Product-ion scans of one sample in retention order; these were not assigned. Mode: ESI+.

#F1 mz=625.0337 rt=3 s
331.9525 1
351.9596 1
393.9709 2
413.9774 1
415.9722 1
455.9870 2
475.9936 3
477.9903 4
540.0055 11
541.0085 1
558.0155 4
622.0292 100
623.0323 17

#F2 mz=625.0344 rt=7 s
331.9530 1
393.9706 2
413.9756 2
415.9731 2
455.9879 2
475.9933 3
477.9890 4
540.0059 11
541.0108 2
558.0159 4
622.0289 100
623.0319 17

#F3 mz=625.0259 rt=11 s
331.9541 1
393.9705 2
413.9778 2
415.9727 1
455.9865 2
475.9928 2
477.9899 4
540.0065 11
541.0077 2
558.0164 4
622.0288 100
623.0317 19

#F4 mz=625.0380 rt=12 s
90.9766 2
112.8948 2
158.9632 7
177.0260 2
191.0426 2
200.0420 2
203.0497 3
206.8934 4
216.9216 13
218.9186 2
222.8670 3
224.8637 2
226.9513 10
232.8956 7
234.8937 3
256.8194 2
264.8531 2
331.9580 2
351.9538 2
393.9692 3
455.9854 2
475.9943 4
477.9916 6
540.0068 16
541.0052 2
558.0143 6
622.0291 100
623.0348 15

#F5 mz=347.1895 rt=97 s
97.0285 6
112.1128 7
123.0434 100
124.0484 7
137.0594 4
145.0513 4
165.0526 18
166.0567 4
222.1125 24
228.1128 3
293.1858 4

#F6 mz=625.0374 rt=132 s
331.9531 1
393.9709 2
413.9763 1
415.9725 1
455.9872 2
475.9929 2
477.9883 4
540.0060 10
541.0083 1
558.0174 4
622.0291 100
623.0312 17

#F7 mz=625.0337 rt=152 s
331.9531 1
393.9708 2
413.9766 1
415.9724 2
455.9861 2
475.9931 2
477.9883 4
540.0060 11
541.0083 1
558.0157 4
622.0291 100
623.0320 17

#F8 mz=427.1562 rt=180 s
120.0810 5
136.0727 7
264.1197 11
265.0996 18
267.1151 7
341.1478 7
367.1462 13
425.1415 6
427.1570 100

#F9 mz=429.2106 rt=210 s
249.1440 11
265.0985 4
267.1540 5
269.1695 3
371.1707 4
427.1930 7
429.2108 100

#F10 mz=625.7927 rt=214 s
97.0284 2
127.0383 3
145.0493 6
163.0598 4
393.9686 4
413.9798 3
415.9686 3
455.9869 4
475.9935 4
477.9917 4
478.9882 3
535.7604 31
536.2626 19
536.7652 7
540.0051 11
541.0091 9
558.0188 5
559.0179 4
592.3862 19
593.3865 9
594.3857 3
616.7874 63
617.2894 48
617.7919 18
618.2920 4
622.0290 51
623.0312 100
624.0366 18

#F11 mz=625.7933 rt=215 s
145.0502 2
269.9350 2
287.9471 2
289.9409 2
331.9518 3
351.9624 3
393.9714 5
413.9790 3
415.9740 2
416.9730 2
455.9891 4
475.9927 6
476.9937 2
477.9879 6
478.9908 4
535.7632 6
536.2581 4
540.0045 13
541.0060 11
558.0136 5
559.0208 4
592.3812 3
616.7858 9
617.2861 6
617.7917 2
622.0284 54
623.0316 100
624.0341 18

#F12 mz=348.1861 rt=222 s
112.1119 6
123.0434 100
124.0476 6
129.1379 3
137.0553 2
165.0527 9
202.1049 4
222.1120 70
223.1179 10
288.1260 2
293.1838 21
294.1884 3

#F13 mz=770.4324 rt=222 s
128.0685 2
430.3376 3
590.3728 13
591.3668 8
592.3847 11
593.3802 4
733.3052 3
752.4231 52
753.4243 26
754.4367 100
755.4413 43
756.4406 8
757.4502 2
770.4381 5

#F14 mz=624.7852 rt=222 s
331.9540 1
393.9689 2
413.9774 2
415.9727 2
455.9871 2
475.9929 3
477.9897 4
540.0059 11
541.0060 2
558.0156 4
622.0288 100
623.0322 17

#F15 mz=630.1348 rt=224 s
85.0282 5
127.0362 7
128.0689 5
145.0528 7
303.0471 24
304.0531 8
324.0218 8
325.0318 7
331.0998 38
334.0676 6
379.0306 8
395.0378 5
417.1794 6
458.2044 4
477.7113 6
535.7608 9
536.2631 30
536.7637 46
537.2630 22
537.7628 5
592.3828 14
616.7895 6
617.2880 23
617.7916 100
618.2925 51
618.7947 16
625.2964 7
625.7698 6

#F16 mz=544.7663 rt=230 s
85.0279 3
97.0265 4
115.0360 4
127.0392 4
128.0701 11
133.0491 4
140.1081 3
145.0503 5
163.0575 4
267.1608 4
430.3304 27
431.3400 11
469.7367 4
535.7624 100
536.2637 65
536.7653 30
537.2706 6

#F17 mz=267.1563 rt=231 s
124.0870 5
221.1088 7
249.1029 20
249.1465 14
267.1561 100

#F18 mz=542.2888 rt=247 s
85.0273 10
91.0392 3
97.0278 5
115.0405 7
127.0409 7
133.0476 4
145.0514 13
156.0993 4
161.1319 14
163.0604 11
255.2117 14
256.2123 3
273.2191 12
274.2276 4
430.3308 31
431.3343 14
435.2752 8
448.3413 20
449.3440 7
457.2044 60
457.7071 14
458.2084 5
512.2395 5
526.7592 3
535.7612 100
536.2624 45
536.7637 12
537.2675 4

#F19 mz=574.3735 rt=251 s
120.0822 9
121.0867 4
122.0950 21
145.1035 6
147.1080 4
159.1139 5
161.1300 15
162.1348 6
255.2114 37
256.2130 9
273.2262 9
347.0876 5
394.3096 5
435.2728 10
457.2069 40
457.7097 15
528.2410 8
533.7429 5
542.7512 25
543.2568 21
556.3657 96
557.3664 38
558.3690 7
571.2381 5
572.3527 16
572.7592 10
574.3728 100

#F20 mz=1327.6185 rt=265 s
127.0399 6
133.0498 6
163.0606 20
241.0708 6
259.0808 6
295.1032 27
325.1096 13
397.3092 8
398.3213 5
399.3238 12
415.3197 46
416.3268 14
417.3358 100
418.3386 20
419.3446 4
577.3763 12
579.3897 32
580.3943 13
581.3973 5
709.4040 5
711.4294 5

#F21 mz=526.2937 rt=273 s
127.0409 25
133.0498 16
145.0486 38
147.1176 18
161.1345 28
255.2122 28
416.3546 100
417.3566 49
435.2773 23
457.2107 57
479.1323 15
519.7670 71
520.2687 33

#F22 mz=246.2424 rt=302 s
88.0769 11
106.0856 6
202.2161 7
228.2322 21
229.2350 6
246.2439 100

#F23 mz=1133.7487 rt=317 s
70.0662 6
86.0976 52
116.0703 100
136.0766 52
142.0676 8
143.1169 41
171.1132 9
187.0929 9
187.1422 17
216.0997 9
229.1560 38
230.1610 6
244.0958 8
254.1506 10
272.1593 11
1058.4535 7
1084.7051 8
1093.7369 7
1112.9746 6
1119.9971 9
1120.7437 11
1120.9882 12
1129.0009 23
1129.2489 13
1129.4913 14
1129.7507 10
1129.9863 11
1133.7544 17

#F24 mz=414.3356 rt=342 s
124.1111 7
161.1319 8
271.2044 20
396.3278 19
397.3298 5
414.3387 100

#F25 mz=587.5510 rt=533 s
558.0219 6
587.5504 100

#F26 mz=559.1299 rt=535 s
357.0737 6
559.1316 100

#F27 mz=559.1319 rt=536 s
225.0484 7
559.1312 100

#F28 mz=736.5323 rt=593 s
736.5333 100

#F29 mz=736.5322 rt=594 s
184.8914 2
736.5351 100

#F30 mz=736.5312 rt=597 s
597.4666 5
736.5324 100

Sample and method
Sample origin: Solanum lycopersicum
Instrument: maXis
Study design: Tomato samples from different sources (grocery store, farmer's market, home garden), product types (fresh, canned, sundried) and ripening days were profiled by untargeted LC-MS/MS for a food metabolomics class. The design allows comparison of storage time and product type.
Organic: yes
Material: tomato fruit
Setting: Grocery Store
Extract: ethanol-water (19:1)
Treatment: sundried
Method: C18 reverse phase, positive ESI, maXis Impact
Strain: cherry tomato
Study: Sytem wide MS class 2018 Food group 2 tomato
Keywords: tomato, food, GFOP
